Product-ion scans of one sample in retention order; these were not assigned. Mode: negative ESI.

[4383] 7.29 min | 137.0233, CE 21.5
# VS [60-100%]
137.0233 93.0332

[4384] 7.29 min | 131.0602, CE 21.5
# VS [60-100%]
131.0605 113.9250
# M [5-25%]
99.9243 87.0437 85.0646 98.9375
# W [0-5%]
79.0035

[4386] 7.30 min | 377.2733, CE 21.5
# VS [60-100%]
377.2733
# M [5-25%]
71.0332
# W [0-5%]
71.0373 322.7868 65.0378

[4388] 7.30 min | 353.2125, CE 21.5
# VS [60-100%]
353.2124
# W [0-5%]
72.8830 68.0728

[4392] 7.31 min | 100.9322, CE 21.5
# VS [60-100%]
100.9322
# W [0-5%]
70.9216

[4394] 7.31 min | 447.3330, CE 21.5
# VS [60-100%]
69.1243
# M [5-25%]
97.2666
# W [0-5%]
70.5529 84.6870 249.0168 110.8828

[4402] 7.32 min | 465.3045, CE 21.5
# VS [60-100%]
465.3041
# W [0-5%]
163.0324 127.0031 373.2117 224.8774 103.1299

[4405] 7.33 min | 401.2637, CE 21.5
# VS [60-100%]
401.2632
# S [25-60%]
163.0324
# M [5-25%]
373.2690 70.0061 355.2290 70.0104 283.7825 147.0550
# W [0-5%]
340.2046 384.0646 390.3352 395.1177 99.8615 368.0428

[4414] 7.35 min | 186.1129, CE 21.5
# VS [60-100%]
186.1127
# S [25-60%]
125.0958
# M [5-25%]
158.8914 142.8969 71.0014
# W [0-5%]
71.0057 76.0371

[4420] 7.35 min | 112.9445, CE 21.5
# VS [60-100%]
68.9942

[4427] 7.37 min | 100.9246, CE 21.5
# VS [60-100%]
100.9247
# W [0-5%]
83.9292

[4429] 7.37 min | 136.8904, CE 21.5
# VS [60-100%]
136.8905
# M [5-25%]
93.0332 70.9131
# W [0-5%]
108.0206 109.9686 70.9172 110.0822 71.0069

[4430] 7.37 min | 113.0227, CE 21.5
# VS [60-100%]
68.9943

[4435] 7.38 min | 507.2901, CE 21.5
# VS [60-100%]
507.2874
# S [25-60%]
255.2329 179.0277 195.0226
# M [5-25%]
269.0607 187.0873 263.9306
# W [0-5%]
163.0325 311.2959 503.9887 131.0601 78.9848

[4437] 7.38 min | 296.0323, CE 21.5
# VS [60-100%]
296.0321
# W [0-5%]
277.2163 226.8991 209.8680 133.0113

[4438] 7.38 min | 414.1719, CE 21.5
# VS [60-100%]
369.1733 99.9244
# S [25-60%]
115.9194 144.9227 194.0150 163.0325 386.2724
# M [5-25%]
100.9324 195.0177 314.9761 102.1001 358.2847 330.2182 307.1388

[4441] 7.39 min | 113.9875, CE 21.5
# VS [60-100%]
68.9942 69.9976
# S [25-60%]
97.9299
# M [5-25%]
113.9875

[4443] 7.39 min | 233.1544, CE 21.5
# VS [60-100%]
233.1542
# W [0-5%]
83.0486 163.0324 205.0797 188.9422 169.8349 95.9888 119.8530

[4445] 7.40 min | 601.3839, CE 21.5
# VS [60-100%]
163.0325
# W [0-5%]
601.3766

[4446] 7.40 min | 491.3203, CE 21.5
# VS [60-100%]
491.3200
# W [0-5%]
193.9260 297.8678 422.0854 287.2260 261.2978 151.8828

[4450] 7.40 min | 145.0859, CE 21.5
# VS [60-100%]
115.9194
# S [25-60%]
100.9322
# M [5-25%]
116.9195
# W [0-5%]
99.9243 101.9324 116.9273

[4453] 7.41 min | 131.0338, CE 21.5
# VS [60-100%]
113.9249
# S [25-60%]
99.9243
# M [5-25%]
87.0436 85.0644 131.0336
# W [0-5%]
113.0231 79.0679

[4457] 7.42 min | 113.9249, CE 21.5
# VS [60-100%]
113.9249
# S [25-60%]
69.9976 68.9943
# M [5-25%]
97.9299
# W [0-5%]
71.0707 59.0488

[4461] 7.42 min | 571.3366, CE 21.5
# VS [60-100%]
233.1116

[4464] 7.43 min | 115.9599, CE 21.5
# VS [60-100%]
99.9244
# M [5-25%]
115.9598

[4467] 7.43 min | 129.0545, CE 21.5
# VS [60-100%]
85.0280 99.9244
# S [25-60%]
129.0543 84.9374

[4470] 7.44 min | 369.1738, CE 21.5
# VS [60-100%]
369.1730
# M [5-25%]
116.9272
# W [0-5%]
295.1808 233.1652 357.0984 126.1280

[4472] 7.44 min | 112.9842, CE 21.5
# VS [60-100%]
68.9943
# M [5-25%]
112.9842

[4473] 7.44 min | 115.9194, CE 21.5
# VS [60-100%]
115.9194
# M [5-25%]
99.9244
# W [0-5%]
70.5825

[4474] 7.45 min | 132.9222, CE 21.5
# VS [60-100%]
115.9194
# M [5-25%]
132.9222 100.9322
# W [0-5%]
116.9196

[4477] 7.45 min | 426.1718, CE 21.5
# VS [60-100%]
381.1742 99.9243
# S [25-60%]
144.9223 115.9195
# M [5-25%]
100.9322 116.9276

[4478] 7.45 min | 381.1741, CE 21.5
# VS [60-100%]
381.1740
# M [5-25%]
116.9273
# W [0-5%]
339.0736 163.0323 337.1850 115.9194 99.9247 100.9322

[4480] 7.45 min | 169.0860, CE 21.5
# VS [60-100%]
125.0959
# S [25-60%]
169.0858
# M [5-25%]
71.0488 97.0641 125.0596
# W [0-5%]
136.8506

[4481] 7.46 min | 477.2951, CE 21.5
# VS [60-100%]
163.0325
# W [0-5%]
477.2958 69.5634

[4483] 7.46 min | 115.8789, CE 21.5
# VS [60-100%]
99.9243
# M [5-25%]
115.8810

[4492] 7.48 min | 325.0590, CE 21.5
# VS [60-100%]
325.0590
# S [25-60%]
162.0246
# M [5-25%]
163.0325
# W [0-5%]
307.2217 161.0173 74.1038 161.7979

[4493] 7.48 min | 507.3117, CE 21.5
# VS [60-100%]
507.3107
# M [5-25%]
255.2326 489.3026 179.0272 331.1918
# W [0-5%]
195.0229 269.0601 313.1802 187.0866 234.1336 378.9239 144.9544 303.1951 78.9846

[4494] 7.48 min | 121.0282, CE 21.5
# VS [60-100%]
121.0282
# W [0-5%]
94.0286 54.0837 64.9479

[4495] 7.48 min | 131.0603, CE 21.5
# VS [60-100%]
131.0604 113.9249
# M [5-25%]
99.9243 87.0436 85.0644
# W [0-5%]
98.9381 53.0128 87.9268

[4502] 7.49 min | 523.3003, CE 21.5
# VS [60-100%]
163.0325
# M [5-25%]
477.2942 71.1811 71.1848
# W [0-5%]
71.1880 71.1765 250.5534 63.3895

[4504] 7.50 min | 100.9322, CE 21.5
# VS [60-100%]
100.9322
# W [0-5%]
70.9194

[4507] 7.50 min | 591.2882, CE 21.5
# VS [60-100%]
112.9843
# M [5-25%]
68.9486 68.9943

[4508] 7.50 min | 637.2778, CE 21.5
# VS [60-100%]
158.9745
# S [25-60%]
115.9195
# M [5-25%]
100.9322
# W [0-5%]
163.0321

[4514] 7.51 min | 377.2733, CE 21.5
# VS [60-100%]
377.2732
# W [0-5%]
70.8419 70.8380 316.0316 202.5090 57.1898 114.6757 67.1904

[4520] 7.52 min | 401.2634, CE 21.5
# VS [60-100%]
401.2632
# S [25-60%]
163.0325
# M [5-25%]
373.2685
# W [0-5%]
147.0553 162.0242 339.2816

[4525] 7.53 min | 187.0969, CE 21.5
# VS [60-100%]
187.0969
# S [25-60%]
125.0959 69.0443
# M [5-25%]
159.8931 158.8920 143.8976 142.8968
# W [0-5%]
115.9195 126.0991 113.9250 143.0695 143.1070 99.9246 182.9443

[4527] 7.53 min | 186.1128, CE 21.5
# VS [60-100%]
186.1128
# S [25-60%]
125.0959
# M [5-25%]
158.8922 142.8973
# W [0-5%]
127.8883 142.0948 158.0807

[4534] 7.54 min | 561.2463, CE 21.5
# VS [60-100%]
163.0326
# S [25-60%]
158.9745
# M [5-25%]
115.9193
# W [0-5%]
165.0285 100.9324 164.0363 303.8218 275.2329 438.9131 329.9232

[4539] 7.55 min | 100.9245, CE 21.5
# VS [60-100%]
100.9322
# S [25-60%]
99.9244
# M [5-25%]
100.9247
# W [0-5%]
100.9622 100.8988

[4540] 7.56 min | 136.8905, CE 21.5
# VS [60-100%]
136.8906
# M [5-25%]
93.0331
# W [0-5%]
121.9401 82.8826 71.9681

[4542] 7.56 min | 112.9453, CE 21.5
# VS [60-100%]
68.9943

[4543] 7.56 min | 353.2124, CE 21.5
# VS [60-100%]
353.2125 69.0063
# W [0-5%]
314.1437 215.7637 286.2362 129.9899 53.9559

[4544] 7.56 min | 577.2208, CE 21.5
# VS [60-100%]
246.9638
# M [5-25%]
115.9194 163.0325 100.9322
# W [0-5%]
262.9586

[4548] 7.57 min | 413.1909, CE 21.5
# VS [60-100%]
194.0150 69.0995 163.0324
# S [25-60%]
385.2682
# M [5-25%]
146.0475 147.0552 130.0521 162.0252
# W [0-5%]
377.4385 242.0124 405.1227

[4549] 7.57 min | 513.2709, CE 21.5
# VS [60-100%]
163.0324
# S [25-60%]
255.2331 275.1501 477.2948 261.1347 201.1123 269.2491 183.1020 125.0959 243.1230
# M [5-25%]
187.0968 257.1395 253.2164 139.1113

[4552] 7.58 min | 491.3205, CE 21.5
# VS [60-100%]
491.3202
# M [5-25%]
163.0326
# W [0-5%]
193.9252 96.9587 298.8657

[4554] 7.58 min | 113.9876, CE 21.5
# VS [60-100%]
68.9943 69.9976
# S [25-60%]
97.9298
# M [5-25%]
113.9876

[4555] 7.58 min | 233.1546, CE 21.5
# VS [60-100%]
233.1543
# W [0-5%]
159.0650 188.9411 83.0487

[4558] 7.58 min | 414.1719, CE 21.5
# VS [60-100%]
369.1738
# S [25-60%]
99.9243 144.9224 115.9193
# M [5-25%]
100.9321 70.9148 194.0153 70.9186 163.0322 195.0177
# W [0-5%]
164.0351 386.2707 115.0000 154.1517

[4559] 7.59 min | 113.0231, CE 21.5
# VS [60-100%]
68.9943

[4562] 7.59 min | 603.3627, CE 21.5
# VS [60-100%]
163.0325
# W [0-5%]
603.3618

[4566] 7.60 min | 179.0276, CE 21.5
# VS [60-100%]
179.0276
# S [25-60%]
134.9870
# M [5-25%]
134.8737 146.0475 162.0243 115.9197
# W [0-5%]
162.8874 89.0230 135.0434 100.9325 71.0124 59.0123

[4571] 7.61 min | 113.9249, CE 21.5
# VS [60-100%]
113.9249
# S [25-60%]
68.9943 69.9976
# M [5-25%]
97.9298
# W [0-5%]
59.0487

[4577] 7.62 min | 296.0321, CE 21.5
# VS [60-100%]
296.0323
# W [0-5%]
277.2164 279.1640 237.0792 222.8502

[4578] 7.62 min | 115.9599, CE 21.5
# VS [60-100%]
99.9243

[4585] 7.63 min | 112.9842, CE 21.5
# VS [60-100%]
68.9943
# M [5-25%]
112.9843

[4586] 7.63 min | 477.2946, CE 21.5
# VS [60-100%]
163.0325
# W [0-5%]
477.2937

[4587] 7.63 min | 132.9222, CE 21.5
# VS [60-100%]
115.9193
# M [5-25%]
132.9222 100.9322
# W [0-5%]
116.9195

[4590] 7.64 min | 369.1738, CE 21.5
# VS [60-100%]
369.1733
# M [5-25%]
116.9272
# W [0-5%]
295.1823 233.1661 325.1826 99.9249 327.2564 278.8234 249.9210

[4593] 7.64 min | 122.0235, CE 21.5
# VS [60-100%]
69.1478 122.0236
# S [25-60%]
94.0285
# M [5-25%]
97.2688
# W [0-5%]
105.6648

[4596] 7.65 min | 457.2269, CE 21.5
# VS [60-100%]
115.9194
# S [25-60%]
457.2267 100.9321
# M [5-25%]
172.9537 99.9244 116.9272 100.9256 279.8391 409.2042
# W [0-5%]
81.9814 387.4395 296.6928 100.9059

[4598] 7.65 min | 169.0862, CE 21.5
# VS [60-100%]
125.0959
# S [25-60%]
169.0860
# M [5-25%]
97.0645 125.0597 71.0488
# W [0-5%]
83.0484 164.1165 70.9933 87.0383 132.8412 66.9009

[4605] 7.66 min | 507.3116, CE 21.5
# VS [60-100%]
507.3113
# M [5-25%]
489.3007 255.2330
# W [0-5%]
331.1913 179.0277 327.1975 313.1803 268.0911 287.2037 448.3695 277.3204 467.5278 116.9593

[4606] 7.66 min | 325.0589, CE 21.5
# VS [60-100%]
325.0588
# S [25-60%]
162.0246
# M [5-25%]
163.0325
# W [0-5%]
307.2213

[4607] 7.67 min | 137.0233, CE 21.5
# VS [60-100%]
137.0235 93.0332
# M [5-25%]
108.0199

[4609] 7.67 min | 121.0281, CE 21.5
# VS [60-100%]
121.0282
# W [0-5%]
94.0282 76.9339

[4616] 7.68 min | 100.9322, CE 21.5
# VS [60-100%]
100.9322
# M [5-25%]
69.0829
# W [0-5%]
69.0788

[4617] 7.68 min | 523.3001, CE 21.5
# VS [60-100%]
163.0325
# M [5-25%]
477.2950
# W [0-5%]
70.9203

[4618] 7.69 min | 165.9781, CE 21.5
# VS [60-100%]
165.9781
# W [0-5%]
68.9924 68.9881 134.0056 57.9745

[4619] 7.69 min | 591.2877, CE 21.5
# VS [60-100%]
112.9842
# M [5-25%]
68.9942 68.9478

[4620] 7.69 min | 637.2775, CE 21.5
# VS [60-100%]
158.9745
# S [25-60%]
115.9194
# M [5-25%]
100.9322
# W [0-5%]
70.8813

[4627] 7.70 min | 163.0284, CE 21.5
# VS [60-100%]
163.0323
# M [5-25%]
119.0491 118.9911 118.9231
# W [0-5%]
101.9225 116.9273 109.0504 119.9062

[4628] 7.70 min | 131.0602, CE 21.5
# VS [60-100%]
131.0604
# S [25-60%]
113.9249 69.0645
# M [5-25%]
99.9243 69.0687 87.0437
# W [0-5%]
85.0641 98.9379 67.9682

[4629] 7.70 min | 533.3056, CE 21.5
# VS [60-100%]
487.2983 163.0331 281.2492
# M [5-25%]
356.3638 269.0356

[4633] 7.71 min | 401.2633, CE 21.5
# VS [60-100%]
401.2632
# S [25-60%]
163.0325
# M [5-25%]
373.2684
# W [0-5%]
147.0554 162.0243 339.2801 355.2285

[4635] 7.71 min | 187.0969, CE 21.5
# VS [60-100%]
187.0969
# S [25-60%]
125.0959
# M [5-25%]
159.8930 158.8920 143.8980 142.8970
# W [0-5%]
115.9190 113.9250 126.0990 143.0701 116.9270 169.0852 59.0125 115.0390

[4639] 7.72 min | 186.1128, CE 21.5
# VS [60-100%]
186.1128 125.0959
# M [5-25%]
158.8922 142.8973
# W [0-5%]
142.0950 148.1571 78.9501 59.0124

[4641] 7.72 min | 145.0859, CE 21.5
# VS [60-100%]
115.9194 100.9322
# M [5-25%]
116.9195 101.9323 99.9242
# W [0-5%]
116.9272

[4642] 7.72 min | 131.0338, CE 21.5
# VS [60-100%]
113.9249
# S [25-60%]
70.0545 99.9243
# M [5-25%]
87.0439 85.0645 98.9377 131.0337
# W [0-5%]
111.9733

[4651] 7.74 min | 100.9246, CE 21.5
# VS [60-100%]
100.9322
# S [25-60%]
99.9244 100.9247
# W [0-5%]
100.8980

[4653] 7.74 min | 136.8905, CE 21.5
# VS [60-100%]
136.8906
# M [5-25%]
93.0331
# W [0-5%]
53.0246

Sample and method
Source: Solanum lycopersicum
MS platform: Thermo Q Exactive Plus Orbitrap
Preparation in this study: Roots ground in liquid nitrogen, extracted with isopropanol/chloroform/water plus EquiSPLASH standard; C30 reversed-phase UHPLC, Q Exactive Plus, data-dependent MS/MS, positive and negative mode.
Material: roots
Method: C30 reversed phase, negative mode
Extract: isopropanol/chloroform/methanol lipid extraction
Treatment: control (no waterlogging)
Strain: Moneymaker
Study: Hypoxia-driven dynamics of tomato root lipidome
